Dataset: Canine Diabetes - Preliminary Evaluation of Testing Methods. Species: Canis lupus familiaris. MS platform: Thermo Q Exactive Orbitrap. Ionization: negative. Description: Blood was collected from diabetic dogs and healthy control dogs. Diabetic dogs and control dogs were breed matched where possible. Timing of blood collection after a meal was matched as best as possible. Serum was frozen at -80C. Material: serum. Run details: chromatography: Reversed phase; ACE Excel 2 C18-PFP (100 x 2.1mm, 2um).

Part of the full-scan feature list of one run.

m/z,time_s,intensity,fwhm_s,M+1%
118.0160,3,8.1e6,1,-
117.0209,3,2.3e6,1,-
112.0153,3,1.5e6,1,4
107.0363,3,1.1e6,1,-
135.0426,3,7.2e5,1,-
163.9083,3,1.3e6,1,-
93.0204,3,1.0e6,1,-
165.9059,3,9.5e5,1,-
112.9857,4,1.5e7,1,-
106.0410,4,1.9e6,1,-
82.9537,4,1.1e6,1,-
854.5921,4,8.6e5,1,58
116.9286,4,1.2e7,1,-
144.9235,4,2.7e6,1,-
100.9334,4,2.3e6,1,-
180.9731,4,1.7e6,1,4
248.9605,4,1.5e6,1,-
173.9262,4,1.4e6,1,-
117.9287,4,1.4e6,1,-
129.9364,4,1.1e6,1,-
184.9159,4,9.5e5,1,-
316.9478,4,7.3e5,1,-
190.9285,4,4.0e6,2,4
146.9387,4,2.3e6,2,2
132.8680,4,1.2e6,1,-
134.8655,4,1.2e6,1,-
258.9157,4,8.3e5,1,5
187.9288,4,1.0e6,1,-
83.0246,4,1.2e6,2,-
88.0037,5,1.4e6,3,-
100.0037,9,1.2e6,32,-
85.0039,10,1.1e6,35,-
220.9394,22,1.1e6,33,7
88.9876,27,4.4e7,33,2
116.9829,27,4.1e6,32,-
202.9414,35,8.9e5,5,-
306.9255,36,1.7e6,4,7
218.9458,36,1.1e6,3,6
262.9356,36,7.9e5,3,6
174.9560,36,4.2e6,3,4
170.8332,36,1.0e6,2,6
158.9785,36,9.7e5,3,12
91.0032,37,5.8e6,37,-
242.9433,37,1.1e6,2,4
200.9652,37,7.1e6,2,5
110.9699,37,2.8e6,1,2
312.9426,37,1.9e6,1,7
156.9754,37,4.1e6,2,4
424.9199,37,1.1e6,1,9
290.9346,37,8.8e5,2,6
224.9628,37,8.6e5,3,6
446.9040,37,6.8e5,2,8
246.9448,38,2.5e6,3,6
314.9324,38,2.4e6,3,6
382.9197,38,9.8e5,3,-
450.9072,38,8.3e5,2,-
518.8943,38,7.2e5,2,14
586.8815,38,6.9e5,2,24
928.8347,39,1.0e6,2,18
792.8601,39,2.4e6,2,14
724.8725,39,3.4e6,2,13
860.8477,39,1.7e6,2,15
758.8668,39,1.1e6,2,13
690.8790,39,8.3e5,2,14
826.8542,39,7.8e5,2,16
248.9603,39,2.9e7,2,5
316.9477,39,2.4e7,2,6
384.9352,39,1.4e7,2,7
452.9228,39,1.3e7,2,8
520.9100,39,8.6e6,2,10
588.8975,39,6.8e6,2,10
656.8851,39,4.1e6,2,12
322.9045,39,1.3e6,1,-
390.8919,39,9.5e5,1,-
468.8973,39,7.6e5,2,10
458.8794,39,7.5e5,1,-
536.8846,39,7.2e5,2,11
112.9856,39,7.7e7,3,2
180.9730,39,1.5e7,2,3
96.9598,39,2.1e6,1,-
254.9167,39,1.8e6,1,-
186.9294,39,1.3e6,1,-
164.9474,39,1.2e6,1,-
442.8943,40,3.5e6,1,-
510.8815,40,2.6e6,1,-
578.8690,40,2.1e6,1,-
646.8565,40,1.4e6,1,-
714.8447,40,1.1e6,1,-
512.8788,40,1.0e6,1,-
580.8665,40,7.6e5,1,-
782.8327,40,7.2e5,1,-
238.9316,40,1.0e7,1,3
306.9190,40,9.3e6,1,5
374.9065,40,5.0e6,1,6
432.8654,40,2.0e6,1,-
500.8532,40,1.7e6,1,-
434.8624,40,1.4e6,1,-
568.8403,40,1.3e6,1,-
444.8914,40,1.2e6,1,-
502.8502,40,1.0e6,1,-
570.8375,40,8.2e5,1,-
636.8280,40,8.0e5,1,-
296.8901,40,8.0e6,1,4
170.9442,40,5.3e6,1,2
364.8776,40,3.4e6,1,4
424.8335,40,1.6e6,1,-
422.8366,40,1.6e6,1,-
492.8212,40,1.2e6,1,-
490.8244,40,1.2e6,1,-
300.8842,40,8.8e5,1,-
550.7796,40,8.7e5,1,-
558.8115,40,7.6e5,1,-
560.8085,40,7.5e5,1,-
608.7382,40,7.3e5,1,-
548.7830,40,6.8e5,1,-
228.9027,40,7.5e6,3,2
354.8489,40,2.8e6,1,3
414.8047,40,1.4e6,2,-
482.7923,40,1.3e6,1,-
598.7091,40,9.3e5,1,-
480.7953,40,9.3e5,1,-
540.7507,40,9.2e5,1,-
358.8429,40,8.9e5,1,-
232.8966,40,8.6e5,2,-
416.8017,40,7.7e5,1,-
542.7479,40,6.8e5,1,-
600.7067,40,6.7e5,1,-
102.9566,40,3.1e7,3,1
286.8614,40,8.1e6,2,2
290.8554,40,2.5e6,2,-
472.7634,40,1.4e6,1,-
412.8077,40,1.1e6,1,-
178.9778,40,1.1e6,1,-
590.6780,40,1.0e6,2,-
588.6804,40,9.5e5,2,-
530.7217,40,9.4e5,2,-
470.7665,40,8.2e5,2,-
474.7605,40,8.1e5,2,-
532.7191,40,7.2e5,2,-
346.8170,41,3.5e6,2,-
344.8199,41,2.7e6,2,-
404.7758,41,1.8e6,2,-
348.8141,41,1.7e6,2,-
464.7316,41,1.5e6,2,-
406.7728,41,1.1e6,2,-
520.6934,41,9.9e5,2,14
466.7286,41,6.9e5,2,-
220.8710,41,8.1e6,3,-
162.9124,41,3.2e6,3,-
462.7349,41,1.8e6,2,-
580.6489,41,1.4e6,2,10
578.6518,41,1.1e6,2,18
450.7086,41,1.0e6,2,-
402.7788,41,1.0e6,2,-
460.7380,41,9.5e5,2,-
336.7883,41,4.5e6,2,-
338.7852,41,3.1e6,2,-
452.7058,41,2.2e6,2,-
454.7029,41,2.0e6,2,-
394.7468,41,1.8e6,2,-
282.8236,41,1.5e6,2,-
396.7439,41,1.5e6,2,-
568.6229,41,1.2e6,2,15
510.6644,41,1.2e6,2,14
456.7000,41,1.0e6,2,-
278.8295,41,1.5e7,2,1
334.7913,41,3.0e6,2,-
570.6198,41,1.6e6,2,-
512.6612,41,1.3e6,2,16
572.6165,41,1.2e6,2,-
96.9218,41,6.1e6,4,-
392.7500,41,9.6e5,2,-
92.9277,41,5.6e7,4,-
276.8325,41,1.2e7,2,1
218.8740,41,8.1e6,3,-
294.8035,41,1.5e6,2,-
292.8065,41,1.0e6,2,-
340.7823,41,9.4e5,2,-
296.8007,41,7.5e5,2,-
94.9247,42,3.8e7,4,-
222.8681,42,2.6e6,3,-
286.7720,42,1.3e6,3,-
282.7777,42,1.1e6,3,-
352.7622,42,7.1e5,2,-
160.9154,42,4.6e6,3,-
172.0227,42,9.9e5,2,-
222.0495,42,2.1e6,1,-
179.0561,42,2.8e7,1,7
225.0615,42,1.3e7,1,8
89.0240,42,5.5e6,1,-
161.0455,42,4.4e6,1,-
113.0243,42,3.2e6,1,-
119.0350,42,3.1e6,1,-
101.0242,42,2.6e6,1,-
143.0350,42,2.5e6,1,-
71.0132,42,1.3e6,1,-
213.0493,42,1.1e6,1,-
131.0351,42,8.4e5,1,-
154.0622,42,2.8e7,1,7
104.0351,42,2.7e6,1,-
796.4194,42,9.6e5,1,-
168.0778,42,7.2e5,1,-
268.8008,43,1.9e7,3,-
270.7979,43,1.2e7,3,-
266.8038,43,1.2e7,3,-
272.7950,43,4.1e6,3,-
328.7565,43,3.9e6,3,-
88.9876,43,2.9e6,1,-
324.7623,43,2.8e6,3,-
444.6739,43,2.6e6,1,-
502.6326,43,2.4e6,1,11
442.6767,43,2.2e6,1,-
560.5909,43,2.2e6,3,-
562.5880,43,1.9e6,3,-
284.7749,43,1.9e6,3,-
500.6354,43,1.8e6,1,14
330.7535,43,1.7e6,3,-
558.5938,43,1.5e6,3,-
446.6707,43,1.5e6,1,-
382.7209,43,1.2e6,1,-
564.5841,43,1.2e6,3,-
794.4225,43,9.9e5,3,-
792.4255,43,8.9e5,1,-
506.6251,43,8.1e5,1,-
618.5495,43,8.1e5,1,39
576.5653,43,7.7e5,2,-
440.6797,43,7.4e5,3,-
342.7333,43,7.2e5,3,-
156.8777,43,6.8e5,3,-
152.8836,43,1.8e7,3,-
210.8424,43,1.0e7,3,-
208.8453,43,8.1e6,3,-
326.7594,43,4.9e6,3,-
212.8395,43,4.9e6,3,-
386.7152,43,2.7e6,1,-
384.7181,43,2.6e6,1,-
388.7121,43,1.3e6,1,-
212.0209,43,1.0e6,2,-
214.0206,43,7.4e5,3,-
150.8866,43,1.7e7,3,-
154.8807,43,5.7e6,3,-
78.9182,43,1.4e6,2,-
436.8520,43,1.4e6,1,-
357.8385,43,1.0e6,1,-
438.8493,43,9.7e5,1,-
494.8106,43,9.3e5,1,-
434.8548,43,9.1e5,1,-
496.8074,43,8.9e5,1,-
355.8413,43,8.7e5,1,-
226.8161,43,8.5e5,3,-
166.8603,43,8.1e5,2,-
124.0074,43,2.5e7,2,2
203.0206,43,9.8e6,1,6
260.9796,43,8.8e6,3,-
262.9758,43,3.9e6,1,8
318.9374,43,2.8e6,1,-
320.9343,43,2.4e6,1,-
131.0462,43,1.9e6,2,-
239.9245,43,1.7e6,1,-
173.1045,43,1.3e6,2,-
110.8989,43,1.3e6,4,-
241.9214,43,1.3e6,1,-
209.0814,43,1.3e6,2,-
299.8799,43,1.2e6,1,-
297.8833,43,1.1e6,1,-
148.0616,43,1.1e6,2,-
271.0070,43,1.1e6,1,-
322.9317,43,8.5e5,1,-
378.8931,43,8.3e5,1,-
146.9467,43,7.5e5,2,-
376.8963,43,7.1e5,1,-
168.8575,43,7.0e5,2,-
181.9660,43,9.1e6,1,2
108.9018,43,2.0e6,4,-
127.0513,43,1.5e6,2,-
281.0041,43,1.1e6,2,-
215.0328,44,7.5e8,3,7
145.0618,44,8.6e7,2,6
82.9714,44,6.1e6,5,-
181.0385,44,4.8e6,2,6
175.0248,44,3.2e6,2,-
325.1251,44,3.1e6,2,12
283.0576,44,1.9e6,1,-
87.0082,44,1.0e6,3,-
304.0702,44,8.3e5,2,-
173.0094,44,6.7e5,2,-
213.0175,44,1.2e7,3,-
177.0405,44,5.6e6,3,-
193.0352,44,5.1e6,3,7
221.0299,44,3.3e6,2,-
159.0298,44,3.2e6,3,-
214.6991,44,1.0e6,2,-
229.0123,44,7.5e5,3,-
115.0036,44,7.3e5,2,-
189.0039,44,7.3e5,2,-
128.0354,44,6.7e5,4,-
80.9744,44,1.5e7,5,-
225.0990,44,1.2e7,2,10
195.0509,44,8.3e6,3,7
80.9162,44,2.0e6,2,-
215.3619,44,1.6e6,2,-
176.0330,44,8.6e5,3,-
223.0455,44,2.3e7,2,8
197.0223,44,2.8e6,3,8
178.0485,44,2.4e6,3,-
214.7095,44,8.4e5,1,-
367.1049,45,2.8e7,2,14
366.1086,45,7.1e6,2,-
118.0510,45,6.0e6,3,4
383.0998,45,9.7e5,2,-
187.0376,45,9.3e5,2,-
298.1138,45,6.9e5,3,-
258.9820,45,7.7e6,2,7
78.9182,45,2.2e6,1,-
124.9914,45,1.6e7,3,3
80.9162,45,2.4e6,1,-
353.0896,45,1.9e6,2,14
241.0292,45,1.8e6,2,13
411.0948,45,1.2e6,2,20
103.0034,45,1.0e6,4,-
122.9758,45,9.9e5,2,-
277.0368,45,1.6e7,2,9
276.0405,45,4.0e6,2,-
295.0475,45,3.6e6,2,11
242.0795,45,9.0e5,2,-
351.0738,45,9.0e5,2,-
294.0515,45,8.9e5,2,-
195.9922,45,8.5e5,4,-
275.0217,45,7.4e5,2,13
292.0720,45,2.7e6,2,-
78.9182,45,2.1e6,1,-
269.0511,45,1.5e6,3,-
294.0695,45,9.9e5,2,-
132.9950,46,3.8e6,2,2
131.9986,46,9.6e5,2,-
146.0459,46,9.2e6,2,5
163.0248,46,6.6e6,4,-
322.0825,46,4.5e6,2,-
239.1147,46,1.7e6,2,12
344.1020,46,9.5e5,2,-
204.9796,46,7.9e5,2,-
323.0788,46,1.7e7,2,11
189.0212,46,6.5e6,1,5
165.0404,46,6.1e6,4,-
233.0107,46,3.4e6,2,7
172.0074,46,1.6e6,2,-
188.0248,46,1.5e6,1,-
232.0146,46,8.8e5,2,-
257.0541,46,7.4e5,3,-
199.9692,46,2.1e6,4,-
185.0220,46,8.5e5,3,-
309.0635,46,7.0e5,1,-
221.9972,46,6.9e5,2,-
164.0387,47,1.7e7,2,-
279.0526,47,1.1e7,2,10
200.0153,47,2.9e6,2,6
278.0562,47,2.8e6,2,-
235.0627,47,1.5e6,1,-
166.0344,47,7.1e5,2,-
174.0883,47,4.9e7,2,7
210.0651,47,1.2e7,2,6
117.0193,47,1.1e6,6,-
315.0929,47,9.2e5,2,13
290.0057,47,7.0e5,2,-
131.0826,47,6.8e6,2,5
232.0468,47,4.8e6,2,7
75.0081,47,1.1e6,3,3
135.0299,47,8.6e7,3,4
192.9885,47,1.4e6,3,7
126.9051,47,2.2e6,1,-
160.8420,47,1.7e6,3,-
264.0836,47,9.5e5,2,10
377.0853,47,6.7e5,3,16
197.8079,48,4.9e6,2,-
195.8109,48,3.8e6,2,-
199.8050,48,2.5e6,2,1
266.9811,48,7.6e5,2,10
225.0255,48,7.0e5,3,-
162.8391,48,1.7e6,3,-
308.0987,48,7.6e5,3,-
146.9467,48,1.7e6,5,-
157.0366,48,5.4e7,2,4
193.0132,48,8.2e6,2,5
152.0484,48,5.3e6,2,6
178.9834,48,7.6e5,4,-
158.0336,48,7.5e5,2,-
206.0668,49,8.9e5,3,8
200.9652,49,4.0e6,322,-
110.9699,49,1.9e6,329,-
89.9910,49,1.0e6,4,-
114.0308,49,1.0e6,2,-
247.0317,49,7.5e5,2,8
152.0023,49,3.3e6,3,4
162.0771,49,1.6e6,5,8
85.0039,49,8.6e5,3,-
174.0459,49,7.8e5,2,6
199.0378,49,3.5e7,3,7
191.0197,49,5.1e6,4,7
207.0145,50,7.7e6,3,7
207.0508,50,3.2e6,3,8
